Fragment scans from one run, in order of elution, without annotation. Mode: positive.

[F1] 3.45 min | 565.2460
205.036 <0.02> | 215.138 <0.02> | 223.051 <0.08> | 271.209 <0.04> | 279.112 <0.13> | 297.131 <0.03> | 397.060 <0.03> | 453.114 <0.08> | 509.180 <0.36> | 565.249 <1.00>

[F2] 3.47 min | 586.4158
119.087 <0.12> | 289.262 <0.06> | 413.273 <0.08> | 414.267 <0.05> | 439.348 <0.06> | 551.454 <0.06> | 551.504 <0.05> | 569.315 <0.16> | 569.381 <1.00> | 586.415 <0.80>

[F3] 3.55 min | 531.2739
119.085 <0.29> | 133.065 <0.08> | 235.145 <0.03> | 243.102 <0.03> | 263.130 <0.02> | 307.116 <0.02> | 397.201 <0.08> | 401.330 <0.03> | 411.174 <0.04> | 531.275 <1.00>

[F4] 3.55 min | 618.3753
88.112 <0.11> | 350.125 <0.01> | 441.316 <0.06> | 441.335 <0.02> | 531.273 <0.02> | 558.129 <0.02> | 558.226 <0.02> | 559.170 <0.03> | 601.323 <0.02> | 618.381 <1.00>

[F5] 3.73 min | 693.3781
59.063 <0.02> | 301.141 <0.04> | 302.148 <0.04> | 303.147 <0.02> | 413.267 <0.07> | 414.269 <0.13> | 415.274 <0.12> | 633.168 <0.01> | 693.378 <1.00>

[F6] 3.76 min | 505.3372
59.063 <0.21> | 89.061 <0.10> | 115.090 <0.09> | 177.115 <0.11> | 327.292 <0.11> | 392.287 <0.16> | 470.350 <0.41> | 487.422 <0.17> | 496.877 <0.74> | 505.345 <1.00>

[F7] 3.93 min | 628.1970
223.063 <0.23> | 267.000 <0.14> | 281.051 <0.17> | 297.082 <0.08> | 341.017 <0.16> | 355.070 <0.81> | 371.102 <1.00> | 429.092 <0.16> | 445.121 <0.27> | 628.195 <0.85>

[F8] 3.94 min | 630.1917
223.064 <0.15> | 355.071 <0.31> | 356.069 <0.22> | 357.069 <0.50> | 371.102 <0.39> | 372.106 <0.29> | 373.102 <0.67> | 447.117 <0.20> | 613.170 <0.11> | 630.191 <1.00>

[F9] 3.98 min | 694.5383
407.259 <0.03> | 414.267 <0.02> | 415.270 <0.04> | 416.279 <0.03> | 579.534 <1.00> | 694.538 <0.33>

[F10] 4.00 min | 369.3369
59.063 <0.09> | 85.067 <0.11> | 88.113 <0.07> | 164.946 <0.04> | 266.980 <0.11> | 267.274 <0.05> | 309.025 <0.06> | 324.326 <1.00> | 339.321 <0.05> | 351.321 <0.10>

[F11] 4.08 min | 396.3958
59.062 <0.76> | 118.082 <0.13> | 118.121 <0.06> | 295.191 <0.14> | 338.346 <0.05> | 361.344 <0.15> | 364.331 <0.06> | 379.317 <0.20> | 379.358 <0.14> | 396.395 <1.00>

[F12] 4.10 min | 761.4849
179.106 <0.03> | 184.072 <0.02> | 219.174 <0.63> | 688.397 <0.03> | 744.464 <0.11> | 761.487 <1.00>

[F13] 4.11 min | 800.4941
59.062 <0.03> | 149.021 <0.04> | 167.031 <0.02> | 391.287 <0.13> | 392.290 <0.22> | 393.293 <0.14> | 410.298 <0.02> | 782.503 <0.02> | 782.587 <0.02> | 800.502 <1.00>

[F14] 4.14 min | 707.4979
59.062 <0.03> | 184.075 <0.02> | 219.174 <0.10> | 317.114 <0.02> | 413.267 <0.01> | 429.240 <0.10> | 578.328 <0.03> | 634.385 <0.02> | 647.230 <0.02> | 707.496 <1.00>

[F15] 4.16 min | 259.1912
83.055 <0.02> | 98.975 <0.39> | 147.065 <0.11> | 158.012 <1.00> | 199.035 <0.20> | 242.136 <0.25> | 259.192 <0.04>

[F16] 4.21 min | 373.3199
129.053 <0.16> | 131.058 <0.09> | 263.230 <0.07> | 271.940 <0.25> | 338.349 <0.06> | 355.282 <0.07> | 356.109 <0.08> | 356.126 <0.14> | 356.318 <0.42> | 373.325 <1.00>

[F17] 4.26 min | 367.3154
88.113 <1.00> | 89.072 <0.02> | 89.116 <0.37> | 301.142 <0.02> | 322.309 <0.09> | 325.313 <0.02> | 335.293 <0.02> | 367.320 <0.18>

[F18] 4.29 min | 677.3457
59.063 <0.08> | 536.451 <0.02> | 558.166 <0.02> | 579.528 <0.03> | 579.555 <0.03> | 616.185 <0.07> | 617.182 <0.61> | 617.257 <0.01> | 619.313 <0.03> | 677.347 <1.00>

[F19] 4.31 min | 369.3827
59.062 <0.05> | 88.109 <0.07> | 266.971 <0.07> | 301.139 <0.05> | 310.188 <0.06> | 324.331 <0.57> | 337.316 <0.09> | 351.302 <0.06> | 352.337 <0.06> | 369.382 <1.00>

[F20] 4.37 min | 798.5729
149.023 <0.07> | 167.035 <0.03> | 184.073 <0.11> | 261.147 <0.01> | 279.160 <0.03> | 391.284 <0.42> | 408.313 <0.02> | 780.554 <0.13> | 798.563 <1.00>

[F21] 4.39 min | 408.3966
71.088 <0.02> | 113.133 <0.02> | 149.023 <1.00> | 167.033 <0.17> | 261.148 <0.04> | 279.159 <0.11> | 391.283 <0.63> | 408.396 <0.05>

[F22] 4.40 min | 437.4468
88.113 <0.35> | 217.051 <0.21> | 261.041 <0.26> | 350.344 <0.14> | 377.126 <1.00> | 392.290 <0.35> | 396.287 <0.11> | 419.385 <0.25> | 420.311 <0.20> | 437.447 <0.29>

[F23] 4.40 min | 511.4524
59.061 <0.06> | 293.190 <0.09> | 325.210 <0.05> | 451.325 <0.12> | 476.237 <0.08> | 479.405 <0.05> | 494.243 <0.22> | 494.406 <0.07> | 494.430 <0.04> | 511.459 <1.00>

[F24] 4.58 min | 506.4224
88.111 <0.43> | 265.063 <0.04> | 377.088 <0.05> | 433.253 <0.09> | 465.301 <0.06> | 471.218 <0.05> | 489.215 <0.12> | 489.297 <0.04> | 489.321 <0.08> | 506.422 <1.00>

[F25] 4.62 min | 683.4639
59.063 <0.02> | 509.189 <0.02> | 510.190 <0.09> | 511.191 <0.12> | 566.250 <0.07> | 567.256 <0.14> | 621.315 <0.04> | 622.315 <0.17> | 623.319 <1.00> | 683.461 <0.43>

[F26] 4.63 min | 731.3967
111.091 <0.51> | 184.072 <0.09> | 590.443 <0.02> | 621.284 <0.01> | 643.282 <0.05> | 643.313 <0.02> | 645.293 <0.02> | 731.400 <1.00>

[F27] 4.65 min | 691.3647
71.062 <0.16> | 301.139 <0.07> | 413.268 <0.20> | 550.460 <0.01> | 576.522 <0.01> | 593.534 <0.01> | 689.169 <0.01> | 691.367 <1.00>

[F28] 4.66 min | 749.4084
87.056 <0.11> | 129.102 <0.67> | 129.139 <0.02> | 184.072 <0.05> | 509.192 <0.02> | 621.320 <0.03> | 643.293 <0.27> | 708.226 <0.03> | 719.266 <0.02> | 749.407 <1.00>

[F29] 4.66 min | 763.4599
143.117 <0.10> | 143.154 <1.00> | 621.305 <0.04> | 622.492 <0.13> | 643.289 <0.06> | 703.306 <0.26> | 763.471 <0.89>

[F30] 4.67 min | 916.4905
509.184 <0.05> | 565.249 <0.09> | 621.312 <1.00> | 638.338 <0.50> | 647.502 <0.07> | 916.491 <0.10>

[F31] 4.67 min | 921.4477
301.140 <0.18> | 643.293 <1.00> | 921.445 <0.70>

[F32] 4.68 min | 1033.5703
413.266 <0.36> | 643.293 <0.71> | 1033.571 <1.00>

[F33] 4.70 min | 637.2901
335.176 <0.07> | 453.121 <0.03> | 509.182 <0.30> | 525.172 <0.04> | 565.245 <0.35> | 581.219 <0.05> | 581.248 <0.19> | 621.306 <1.00> | 622.259 <0.03> | 622.295 <0.04>

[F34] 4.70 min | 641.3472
455.128 <0.03> | 456.133 <0.03> | 510.189 <0.03> | 511.193 <0.11> | 512.196 <0.16> | 567.252 <0.06> | 568.258 <0.16> | 623.317 <0.07> | 624.320 <1.00> | 641.347 <0.21>

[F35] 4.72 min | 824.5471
184.073 <0.21> | 585.449 <0.03> | 625.481 <0.06> | 665.512 <0.16> | 683.517 <0.04> | 683.543 <0.03> | 704.302 <0.07> | 748.486 <0.05> | 788.517 <0.05> | 806.561 <1.00>

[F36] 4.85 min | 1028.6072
391.284 <0.17> | 509.186 <0.03> | 565.248 <0.08> | 621.312 <1.00> | 638.339 <0.40> | 1028.621 <0.31>

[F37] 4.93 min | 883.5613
697.517 <0.12> | 698.524 <1.00>

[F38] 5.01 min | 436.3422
149.023 <0.48> | 167.032 <0.10> | 261.043 <0.07> | 275.162 <0.16> | 377.130 <0.07> | 391.265 <0.07> | 391.280 <0.12> | 391.296 <0.20> | 419.319 <0.58> | 436.347 <1.00>

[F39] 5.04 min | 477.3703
59.063 <1.00> | 137.066 <0.06> | 403.352 <0.22> | 417.167 <0.22> | 427.348 <0.19> | 445.365 <0.33> | 445.394 <0.11> | 459.359 <0.11> | 459.439 <0.17> | 475.858 <0.12>

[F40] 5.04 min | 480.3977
88.112 <0.22> | 89.114 <0.10> | 167.994 <0.06> | 289.294 <0.04> | 307.307 <0.04> | 399.374 <0.05> | 445.370 <0.44> | 448.386 <0.05> | 463.362 <0.09> | 480.402 <1.00>

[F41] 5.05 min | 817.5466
163.111 <0.05> | 219.173 <0.13> | 470.230 <0.05> | 526.290 <0.06> | 576.272 <0.10> | 632.332 <0.21> | 688.395 <0.54> | 744.458 <0.17> | 800.531 <0.10> | 817.548 <1.00>

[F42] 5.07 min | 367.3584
88.113 <1.00> | 89.117 <0.32> | 280.099 <0.02> | 284.299 <0.03> | 285.295 <0.06> | 317.320 <0.03> | 322.310 <0.05> | 335.327 <0.06>

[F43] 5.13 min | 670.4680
119.086 <0.14> | 239.236 <0.08> | 373.345 <0.06> | 385.295 <0.27> | 397.258 <0.03> | 501.354 <0.14> | 501.384 <0.04> | 519.366 <0.45> | 653.397 <0.05> | 653.457 <1.00>

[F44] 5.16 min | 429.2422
59.061 <0.04> | 165.091 <0.03> | 369.082 <0.01> | 380.366 <0.07> | 411.357 <0.01> | 411.394 <0.02> | 412.302 <0.03> | 412.383 <0.08> | 412.420 <0.02> | 429.244 <1.00>

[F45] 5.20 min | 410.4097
59.064 <0.23> | 132.138 <0.22> | 149.021 <0.20> | 150.027 <0.19> | 151.028 <0.18> | 280.166 <0.11> | 393.289 <0.39> | 393.310 <0.34> | 393.373 <0.19> | 410.409 <1.00>

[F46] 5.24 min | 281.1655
121.026 <0.02> | 122.030 <0.03> | 149.023 <0.46> | 150.026 <0.84> | 151.028 <1.00> | 198.076 <0.02> | 205.080 <0.04> | 206.086 <0.04> | 207.091 <0.19> | 281.166 <0.33>

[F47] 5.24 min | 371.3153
59.063 <0.72> | 111.042 <0.28> | 129.056 <0.87> | 147.063 <0.38> | 241.174 <0.27> | 259.180 <0.51> | 268.982 <0.36> | 354.345 <0.41> | 356.225 <0.33> | 371.321 <1.00>

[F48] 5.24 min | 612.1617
223.064 <0.30> | 281.052 <0.89> | 297.080 <0.59> | 299.059 <0.16> | 355.070 <1.00> | 371.105 <0.08> | 373.081 <0.17> | 595.113 <0.05> | 595.137 <0.31> | 612.162 <0.99>

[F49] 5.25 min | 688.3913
163.111 <0.37> | 219.174 <0.85> | 392.291 <0.15> | 547.470 <0.14> | 576.272 <0.14> | 586.185 <0.54> | 628.309 <0.13> | 632.334 <1.00> | 671.489 <0.27> | 688.390 <0.59>

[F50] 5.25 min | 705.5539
163.111 <0.04> | 179.106 <0.01> | 184.072 <0.20> | 219.172 <0.09> | 520.227 <0.01> | 576.259 <0.03> | 632.336 <0.08> | 687.563 <0.01> | 688.393 <0.06> | 705.558 <1.00>

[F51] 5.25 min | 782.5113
184.072 <0.87> | 217.156 <0.25> | 219.173 <0.81> | 260.163 <0.61> | 303.169 <0.22> | 346.176 <0.73> | 564.342 <1.00> | 599.489 <0.20> | 641.458 <0.22> | 723.516 <0.12>

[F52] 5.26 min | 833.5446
179.107 <0.06> | 219.173 <0.17> | 235.172 <0.07> | 362.174 <0.05> | 552.340 <0.04> | 564.355 <0.04> | 648.508 <0.13> | 770.512 <0.04> | 799.512 <0.04> | 833.546 <1.00>

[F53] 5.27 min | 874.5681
691.470 <0.86> | 815.464 <1.00>

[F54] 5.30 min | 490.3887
83.085 <0.12> | 83.090 <0.02> | 88.110 <0.05> | 100.113 <1.00> | 149.033 <0.11> | 377.128 <0.04> | 391.283 <0.14> | 473.375 <0.04>

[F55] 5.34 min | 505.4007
59.063 <0.22> | 115.085 <0.03> | 167.068 <0.02> | 301.140 <0.01> | 487.399 <0.03> | 488.350 <0.02> | 496.879 <0.03> | 503.796 <0.01> | 505.401 <1.00>

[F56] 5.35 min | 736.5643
184.072 <0.16> | 197.079 <0.03> | 595.450 <0.04> | 595.465 <0.08> | 595.488 <0.07> | 678.501 <1.00> | 719.526 <0.05>

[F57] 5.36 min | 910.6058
184.072 <0.04> | 725.550 <1.00> | 850.462 <0.04> | 850.530 <0.10> | 852.547 <0.78>

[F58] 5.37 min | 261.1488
98.976 <1.00> | 99.977 <0.50> | 140.000 <0.69> | 158.996 <0.21> | 159.038 <0.32> | 160.005 <0.42> | 201.020 <0.47> | 201.064 <0.47>

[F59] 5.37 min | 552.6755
59.062 <0.17> | 88.114 <0.01> | 476.228 <0.04> | 502.449 <0.02> | 503.440 <0.01> | 535.448 <0.03> | 535.497 <0.04> | 550.907 <0.01> | 552.671 <1.00>

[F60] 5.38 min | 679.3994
59.063 <0.20> | 184.073 <1.00> | 185.075 <0.17> | 621.339 <0.06> | 621.365 <0.05> | 677.207 <0.03>

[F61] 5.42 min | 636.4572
119.084 <0.05> | 495.445 <0.72> | 499.362 <0.02> | 583.502 <0.05> | 619.425 <0.10> | 619.451 <0.04> | 619.500 <0.10> | 636.465 <1.00>

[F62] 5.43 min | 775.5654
184.072 <0.10> | 185.081 <0.02> | 705.519 <0.04> | 717.520 <0.04> | 717.548 <0.02> | 717.598 <0.02> | 717.619 <0.02> | 750.511 <0.02> | 758.523 <0.03> | 775.574 <1.00>

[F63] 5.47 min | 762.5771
184.073 <0.17> | 621.480 <0.08> | 621.500 <0.05> | 704.523 <1.00> | 762.574 <0.75>

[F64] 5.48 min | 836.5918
184.072 <0.10> | 651.530 <0.07> | 778.538 <1.00> | 836.587 <0.24>

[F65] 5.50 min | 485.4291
59.063 <0.25> | 173.052 <0.02> | 266.276 <0.05> | 436.384 <0.02> | 450.398 <0.08> | 467.293 <0.02> | 467.350 <0.07> | 467.373 <0.02> | 468.451 <0.05> | 485.435 <1.00>

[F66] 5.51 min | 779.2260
125.000 <0.04> | 184.074 <1.00> | 185.077 <0.23> | 777.051 <0.07>

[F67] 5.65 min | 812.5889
184.073 <0.05> | 627.531 <0.03> | 671.505 <1.00> | 754.537 <0.27>

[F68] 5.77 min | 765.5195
184.073 <0.05> | 577.513 <0.03> | 580.527 <0.02> | 622.483 <0.05> | 622.512 <0.04> | 623.500 <0.11> | 624.503 <0.57> | 650.527 <0.02> | 756.543 <0.02> | 765.520 <1.00>

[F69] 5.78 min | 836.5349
341.306 <0.03> | 385.276 <0.02> | 398.270 <0.02> | 651.535 <1.00> | 695.506 <0.11> | 836.544 <0.46>

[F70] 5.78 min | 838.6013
184.073 <0.02> | 651.536 <0.14> | 652.540 <0.21> | 653.543 <1.00> | 697.520 <0.39> | 780.554 <0.18>

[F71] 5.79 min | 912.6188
184.072 <0.06> | 385.273 <0.02> | 550.334 <0.02> | 651.537 <0.11> | 651.573 <0.02> | 652.540 <0.84> | 727.567 <1.00> | 852.552 <0.04> | 854.573 <0.75>

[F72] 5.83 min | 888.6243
184.073 <0.08> | 628.538 <0.11> | 830.570 <1.00> | 888.621 <0.19>

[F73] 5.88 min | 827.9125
184.071 <0.89> | 645.477 <0.23> | 769.551 <1.00> | 769.586 <0.32> | 802.536 <0.31> | 806.567 <0.45> | 807.551 <0.20> | 807.577 <0.44> | 809.571 <0.25> | 809.601 <0.65>

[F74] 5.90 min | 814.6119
184.073 <0.12> | 629.540 <0.09> | 673.512 <0.10> | 755.466 <0.02> | 756.555 <1.00>

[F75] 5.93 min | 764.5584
184.073 <0.25> | 337.276 <0.03> | 623.505 <1.00> | 706.541 <0.85>

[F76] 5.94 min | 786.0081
124.998 <0.06> | 184.073 <1.00> | 185.076 <0.42> | 186.075 <0.20> | 186.089 <0.09> | 187.079 <0.08> | 645.482 <0.07> | 647.519 <0.06> | 768.569 <0.04>

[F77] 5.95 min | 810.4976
164.009 <0.04> | 184.073 <0.48> | 185.076 <0.12> | 186.078 <0.09> | 625.518 <0.08> | 647.501 <0.07> | 647.524 <0.04> | 669.484 <1.00> | 687.499 <0.04> | 767.467 <0.53>

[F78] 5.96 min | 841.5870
184.073 <0.11> | 652.541 <0.09> | 656.558 <0.03> | 658.492 <0.12> | 698.523 <0.12> | 699.526 <0.14> | 700.531 <0.74> | 782.482 <0.13> | 782.570 <0.08> | 783.574 <1.00>

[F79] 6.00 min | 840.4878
184.073 <0.11> | 654.549 <0.03> | 655.555 <0.17> | 657.482 <0.13> | 697.520 <0.04> | 698.526 <0.08> | 699.526 <0.66> | 781.474 <0.16> | 782.570 <1.00>

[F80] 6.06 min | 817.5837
184.073 <0.18> | 628.538 <0.03> | 645.486 <0.15> | 674.522 <0.04> | 675.527 <0.05> | 676.528 <0.22> | 769.479 <0.18> | 806.569 <1.00> | 807.570 <0.04> | 809.576 <0.03>

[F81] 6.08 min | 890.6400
184.072 <0.07> | 630.553 <0.10> | 806.570 <0.12> | 807.572 <1.00> | 832.588 <0.07>

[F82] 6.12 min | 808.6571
86.098 <0.04> | 125.001 <0.09> | 184.074 <1.00> | 185.076 <0.54> | 186.078 <0.33> | 497.346 <0.03> | 498.344 <0.03> | 805.999 <0.20>

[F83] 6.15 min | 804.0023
125.000 <0.03> | 184.074 <0.72> | 185.079 <0.04> | 662.534 <0.15> | 732.550 <0.07> | 732.570 <0.16> | 782.572 <0.83> | 783.575 <1.00> | 784.577 <0.34> | 784.607 <0.13>

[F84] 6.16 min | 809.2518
124.999 <0.04> | 184.073 <1.00> | 185.076 <0.34> | 186.077 <0.19> | 806.991 <0.03>

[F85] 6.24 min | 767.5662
623.503 <0.02> | 624.508 <0.24> | 625.511 <0.21> | 626.514 <1.00>

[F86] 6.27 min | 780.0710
184.073 <0.42> | 575.496 <0.09> | 597.488 <0.29> | 624.487 <0.09> | 624.517 <0.10> | 721.480 <0.41> | 758.571 <0.49> | 759.573 <1.00> | 760.579 <0.38> | 760.610 <0.16>

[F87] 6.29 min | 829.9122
184.073 <0.42> | 185.070 <0.10> | 645.499 <0.10> | 646.484 <1.00> | 647.486 <0.11> | 770.414 <0.11> | 770.483 <1.00> | 771.515 <0.20> | 808.588 <0.48> | 809.591 <0.52>

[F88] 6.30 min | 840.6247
699.534 <1.00> | 782.571 <0.10>

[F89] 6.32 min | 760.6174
124.999 <0.05> | 184.073 <1.00> | 185.076 <0.51> | 186.077 <0.25> | 385.274 <0.02> | 758.151 <0.10>

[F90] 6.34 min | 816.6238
184.072 <0.14> | 675.533 <0.13> | 758.571 <1.00> | 806.568 <0.02> | 808.585 <0.03>

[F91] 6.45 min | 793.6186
184.073 <0.51> | 185.076 <0.17> | 186.078 <0.11> | 650.520 <0.07> | 651.528 <0.13> | 652.536 <1.00> | 791.053 <0.03>

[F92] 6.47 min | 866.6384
184.073 <0.06> | 725.551 <1.00> | 808.585 <0.72>

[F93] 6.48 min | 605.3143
117.009 <0.05> | 338.265 <0.01> | 403.249 <0.01> | 441.285 <0.02> | 459.289 <0.01> | 570.454 <0.02> | 575.304 <0.32> | 605.314 <1.00>

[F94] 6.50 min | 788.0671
125.001 <0.05> | 184.074 <1.00> | 185.077 <0.29> | 186.078 <0.19> | 603.533 <0.22> | 647.504 <0.42> | 663.090 <0.04> | 709.483 <0.04> | 745.467 <0.05> | 768.550 <0.08>

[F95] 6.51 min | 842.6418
184.074 <0.10> | 659.502 <0.09> | 701.549 <0.21> | 783.494 <0.11> | 784.587 <1.00>

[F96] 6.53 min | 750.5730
364.261 <0.35> | 365.264 <0.45> | 366.267 <0.23> | 385.274 <0.53> | 386.278 <1.00> | 387.281 <0.78> | 510.289 <0.07> | 608.514 <0.07> | 609.516 <0.57> | 732.520 <0.10>

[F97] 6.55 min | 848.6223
184.072 <0.17> | 185.076 <0.02> | 788.491 <0.03> | 790.575 <0.97> | 848.614 <1.00>

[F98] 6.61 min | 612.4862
139.037 <0.10> | 183.139 <0.13> | 195.102 <0.13> | 223.103 <0.08> | 549.447 <0.28> | 549.470 <0.12> | 567.464 <0.12> | 595.464 <0.16> | 595.560 <0.08> | 612.484 <1.00>

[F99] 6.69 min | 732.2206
124.999 <0.03> | 184.073 <1.00> | 185.076 <0.09> | 590.521 <0.02> | 591.521 <0.04> | 714.609 <0.02> | 730.260 <0.02>

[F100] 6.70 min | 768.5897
184.073 <0.16> | 625.519 <0.01> | 626.522 <0.01> | 627.533 <0.38> | 760.589 <0.02> | 768.583 <1.00>

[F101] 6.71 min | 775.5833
292.300 <0.03> | 385.274 <0.84> | 386.278 <1.00> | 390.277 <0.53> | 391.281 <0.43> | 508.283 <0.05> | 509.286 <0.08> | 633.526 <0.04> | 634.528 <0.54> | 757.538 <0.07>

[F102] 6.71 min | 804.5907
184.072 <0.14> | 550.333 <0.01> | 619.562 <0.01> | 663.534 <0.17> | 804.584 <1.00>

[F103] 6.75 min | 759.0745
125.000 <0.03> | 184.073 <1.00> | 185.075 <0.05> | 573.499 <0.02> | 734.560 <0.07> | 734.590 <0.03> | 735.572 <0.11> | 756.562 <0.15> | 757.554 <0.15> | 759.084 <0.05>

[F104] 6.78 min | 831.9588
184.073 <1.00> | 673.516 <0.10> | 690.558 <0.37> | 806.578 <0.11> | 810.604 <0.46> | 811.614 <0.59> | 812.599 <0.15> | 828.558 <0.22> | 829.541 <0.09> | 829.573 <0.10>

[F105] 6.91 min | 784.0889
125.003 <0.04> | 184.073 <1.00> | 185.076 <0.06> | 186.077 <0.09> | 741.543 <0.05> | 782.075 <0.03>

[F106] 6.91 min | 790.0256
125.000 <0.06> | 184.073 <1.00> | 185.076 <0.38> | 186.077 <0.25> | 187.078 <0.04> | 385.279 <0.05> | 605.549 <0.18> | 648.509 <0.03> | 649.519 <0.29> | 786.603 <0.23>

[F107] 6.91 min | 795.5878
652.539 <0.23> | 653.543 <0.22> | 654.545 <1.00>

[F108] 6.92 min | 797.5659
184.074 <0.23> | 608.565 <0.05> | 628.523 <0.09> | 628.545 <0.18> | 652.538 <0.06> | 653.540 <0.07> | 654.544 <0.57> | 655.552 <0.24> | 656.553 <1.00> | 786.607 <0.10>

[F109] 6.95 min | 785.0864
184.074 <1.00> | 185.075 <0.11> | 219.170 <0.03> | 644.526 <0.05> | 760.587 <0.14> | 761.586 <0.10> | 782.557 <0.04> | 782.593 <0.04> | 783.569 <0.07> | 785.095 <0.03>

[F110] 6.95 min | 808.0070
184.073 <1.00> | 185.077 <0.10> | 625.514 <0.13> | 652.538 <0.14> | 653.549 <0.04> | 666.548 <0.04> | 749.508 <0.13> | 749.603 <0.04> | 786.604 <0.06> | 787.610 <0.09>

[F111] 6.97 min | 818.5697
184.073 <0.06> | 677.551 <0.88> | 760.584 <0.20> | 818.578 <1.00>

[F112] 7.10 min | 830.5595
184.073 <0.11> | 185.074 <0.01> | 264.270 <0.01> | 279.093 <0.01> | 534.524 <0.04> | 552.536 <0.03> | 647.499 <0.03> | 771.492 <0.05> | 827.901 <0.01> | 830.569 <1.00>

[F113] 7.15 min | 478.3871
88.112 <0.93> | 95.089 <0.04> | 167.993 <0.10> | 460.458 <0.09> | 478.387 <1.00>

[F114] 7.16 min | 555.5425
264.268 <0.13> | 265.272 <0.25> | 266.275 <0.17> | 267.279 <0.06> | 284.283 <0.03> | 519.522 <0.09> | 535.527 <0.10> | 536.541 <0.04> | 537.534 <1.00> | 555.544 <0.25>

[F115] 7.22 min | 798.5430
184.073 <0.02> | 487.221 <0.01> | 629.551 <0.01> | 655.558 <0.03> | 656.562 <0.02> | 657.561 <0.12> | 675.536 <0.01> | 755.499 <0.12> | 780.640 <0.02> | 798.548 <1.00>

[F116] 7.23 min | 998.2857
281.050 <0.03> | 341.020 <0.05> | 355.073 <0.14> | 371.101 <0.14> | 429.090 <0.10> | 445.124 <0.09> | 503.100 <0.05> | 963.242 <0.06> | 963.277 <0.05> | 998.294 <1.00>

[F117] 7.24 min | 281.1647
121.027 <0.04> | 122.030 <0.02> | 123.038 <0.04> | 149.023 <0.48> | 150.026 <0.79> | 151.028 <1.00> | 205.086 <0.03> | 206.086 <0.07> | 207.093 <0.19> | 281.167 <0.30>

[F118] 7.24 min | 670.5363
293.223 <0.04> | 311.243 <0.09> | 325.275 <0.51> | 385.272 <0.14> | 411.318 <0.04> | 523.475 <0.03> | 635.514 <0.09> | 653.508 <0.09> | 653.535 <0.05> | 670.542 <1.00>

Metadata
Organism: Mus musculus
This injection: material: tibialis anterior skeletal muscle; genotype: wild type; method: positive mode
Title: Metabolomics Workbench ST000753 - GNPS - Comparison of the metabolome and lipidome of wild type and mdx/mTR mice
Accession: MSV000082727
